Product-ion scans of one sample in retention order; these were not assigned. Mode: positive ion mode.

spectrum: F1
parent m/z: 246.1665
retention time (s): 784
mass | RelativeIntensity
205.0706 | 162
195.0972 | 194
177.0601 | 145
159.1054 | 261
158.0875 | 193
150.0903 | 288
141.0050 | 145
137.9558 | 179
132.0581 | 149
128.0543 | 148
127.9765 | 180
123.0789 | 215
121.9846 | 269
121.0713 | 243
119.0441 | 228
117.0280 | 266
116.9961 | 415
116.9769 | 478
114.9876 | 237
111.0414 | 179
110.0549 | 170
107.0867 | 385
107.0481 | 144
106.0635 | 274
105.0689 | 484
103.0468 | 176
100.9666 | 288
100.9290 | 999

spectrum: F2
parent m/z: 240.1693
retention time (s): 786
mass | RelativeIntensity
195.1408 | 215
156.0892 | 169
155.1161 | 250
140.9003 | 100
137.1008 | 187
136.9948 | 187
132.9717 | 185
126.1256 | 311
123.0788 | 393
122.0692 | 107
120.9568 | 134
117.0755 | 143
116.9964 | 453
115.0605 | 123
115.0262 | 134
114.9826 | 730
114.9562 | 552
113.9613 | 385
112.9614 | 378
110.1279 | 168
110.0948 | 999
109.9826 | 101
109.0999 | 317
109.0633 | 179
107.0463 | 247
105.0664 | 728
101.9682 | 221
100.9357 | 227

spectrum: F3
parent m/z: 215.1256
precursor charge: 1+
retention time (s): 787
mass | RelativeIntensity
202.1403 | 535
171.1008 | 567
160.1056 | 843
157.1007 | 565
152.0655 | 348
144.0710 | 551
143.0722 | 308
137.1155 | 197
137.0815 | 467
134.1355 | 191
133.9234 | 869
132.9358 | 301
132.0769 | 410
128.0135 | 219
124.0826 | 324
122.9416 | 419
121.0595 | 244
117.0633 | 558
114.0349 | 408
112.0630 | 297
111.9626 | 196
108.9746 | 485
108.0562 | 187
107.1116 | 234
107.0808 | 738
106.9588 | 440
105.0665 | 999
100.9322 | 455

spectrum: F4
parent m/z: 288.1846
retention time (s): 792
mass | RelativeIntensity
198.9309 | 418
189.0868 | 584
182.0979 | 455
173.0064 | 393
158.0954 | 664
151.0670 | 462
150.9219 | 413
149.0482 | 545
147.1151 | 939
141.0730 | 546
138.0973 | 600
136.0761 | 382
135.0810 | 507
133.8978 | 478
133.1008 | 385
129.0415 | 403
123.0808 | 624
121.1044 | 448
114.9835 | 855
114.9501 | 391
113.9749 | 599
112.9605 | 410
111.0790 | 410
111.0487 | 421
109.0682 | 408
107.0814 | 697
105.0682 | 582
100.9371 | 999

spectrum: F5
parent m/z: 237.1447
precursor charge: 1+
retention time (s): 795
mass | RelativeIntensity
209.0478 | 204
177.9111 | 224
164.0508 | 399
158.0933 | 338
150.0896 | 337
144.0927 | 383
139.0471 | 246
137.0687 | 305
135.8700 | 334
134.0877 | 213
133.0496 | 304
131.0749 | 256
130.9161 | 233
130.0689 | 542
128.0648 | 271
124.1236 | 227
120.9471 | 260
120.0883 | 290
118.9820 | 745
117.0692 | 290
116.9927 | 337
109.0791 | 213
108.0784 | 280
108.0506 | 466
107.0757 | 427
105.0714 | 999
103.0565 | 368
100.9541 | 525

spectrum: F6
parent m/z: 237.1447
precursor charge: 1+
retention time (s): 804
mass | RelativeIntensity
173.0324 | 390
164.0526 | 660
161.0352 | 355
147.0970 | 580
145.0988 | 867
144.0941 | 345
142.0863 | 280
139.0577 | 567
138.8952 | 235
137.0140 | 360
135.0789 | 302
133.1034 | 239
129.0726 | 604
123.0773 | 823
123.0474 | 237
121.0681 | 421
119.0736 | 325
118.9204 | 509
116.9978 | 999
115.0498 | 288
114.9818 | 374
110.9719 | 256
109.0998 | 463
107.0718 | 340
105.0929 | 291
105.0694 | 877
104.9883 | 252
102.0307 | 667

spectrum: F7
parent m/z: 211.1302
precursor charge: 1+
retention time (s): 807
mass | RelativeIntensity
195.0945 | 207
184.1123 | 330
177.0535 | 174
167.0559 | 152
138.9139 | 399
131.9548 | 229
131.9050 | 345
130.0399 | 204
129.0315 | 133
122.9523 | 347
122.0926 | 192
122.0473 | 790
121.0040 | 341
119.9800 | 168
119.0836 | 261
118.0700 | 158
114.0291 | 143
109.1100 | 182
109.0624 | 999
108.0640 | 123
107.0657 | 334
105.0834 | 185
105.0369 | 125
104.9876 | 143
104.9539 | 208
104.0536 | 360
102.0371 | 286
100.9410 | 171

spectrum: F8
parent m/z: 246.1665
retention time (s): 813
mass | RelativeIntensity
188.1453 | 400
172.1231 | 232
148.0871 | 255
147.1147 | 274
147.0890 | 270
138.9148 | 235
135.0788 | 455
134.0572 | 272
128.8734 | 304
123.1208 | 251
123.0804 | 470
122.9521 | 290
122.0687 | 422
119.0822 | 559
117.0647 | 292
116.9877 | 250
115.0727 | 251
114.9754 | 285
114.0335 | 265
111.0784 | 228
111.0429 | 266
107.0826 | 999
107.0408 | 559
105.0753 | 271
103.0512 | 844
103.0012 | 334
100.9541 | 254
100.9232 | 677

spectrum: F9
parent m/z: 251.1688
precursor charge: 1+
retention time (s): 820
mass | RelativeIntensity
181.0078 | 234
174.0605 | 147
168.8568 | 309
159.0976 | 228
155.0198 | 150
148.9030 | 145
146.0729 | 192
134.0164 | 144
129.0711 | 381
125.0475 | 185
123.1207 | 225
122.9730 | 268
122.0696 | 143
121.1007 | 175
120.9544 | 199
119.0877 | 356
118.0809 | 147
117.0855 | 143
117.0616 | 210
117.0081 | 143
116.9809 | 194
116.0536 | 169
111.0837 | 160
110.0653 | 299
109.0796 | 280
105.0682 | 999
104.9578 | 279
100.9311 | 151

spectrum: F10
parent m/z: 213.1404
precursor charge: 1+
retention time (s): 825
mass | RelativeIntensity
192.8576 | 277
168.0428 | 774
153.0094 | 259
152.9073 | 520
145.1404 | 241
145.0704 | 538
141.9066 | 529
139.0744 | 525
135.9144 | 328
133.9202 | 318
131.9351 | 626
130.0715 | 463
129.0618 | 238
128.0638 | 343
123.1035 | 409
120.9750 | 596
120.9531 | 999
119.0894 | 602
118.0480 | 260
116.9704 | 446
114.0335 | 261
113.0581 | 549
110.9890 | 377
109.9651 | 566
105.1094 | 315
105.0793 | 934
104.0655 | 453
100.0142 | 427

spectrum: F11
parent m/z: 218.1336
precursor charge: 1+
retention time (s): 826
mass | RelativeIntensity
193.0517 | 179
189.8150 | 138
173.8964 | 85
158.9201 | 198
148.0732 | 177
146.0948 | 100
145.0839 | 119
144.0832 | 148
135.0351 | 83
132.0702 | 170
124.0922 | 84
120.0448 | 284
119.0767 | 124
118.9171 | 480
116.9888 | 260
116.9318 | 80
116.0512 | 208
115.0514 | 260
113.9923 | 80
113.9746 | 99
112.0325 | 81
109.0835 | 408
105.0674 | 999
104.0491 | 157
102.9436 | 81
102.8914 | 171
102.0299 | 95
100.9312 | 112

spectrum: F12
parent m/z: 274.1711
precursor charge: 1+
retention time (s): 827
mass | RelativeIntensity
213.1410 | 422
195.9590 | 642
191.1073 | 419
177.1104 | 437
174.9576 | 899
173.9547 | 620
172.9564 | 835
152.8989 | 430
149.1365 | 425
146.9636 | 764
144.9586 | 639
139.0742 | 560
135.0970 | 369
134.0960 | 696
133.0975 | 589
125.0947 | 387
123.0764 | 496
122.9359 | 441
121.0971 | 921
121.0679 | 999
117.0630 | 714
114.9873 | 372
113.0225 | 596
109.0603 | 734
108.9791 | 594
107.0839 | 451
106.9858 | 462
105.0707 | 796

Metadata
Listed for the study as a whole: rat, mouse
Acquired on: 6530 QTOF/MS
Preparation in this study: Plasma samples from orally dosed animals analysed by LC-MS/MS on an Agilent 6530 QTOF.
Material: plasma
Time: 4 h
Title: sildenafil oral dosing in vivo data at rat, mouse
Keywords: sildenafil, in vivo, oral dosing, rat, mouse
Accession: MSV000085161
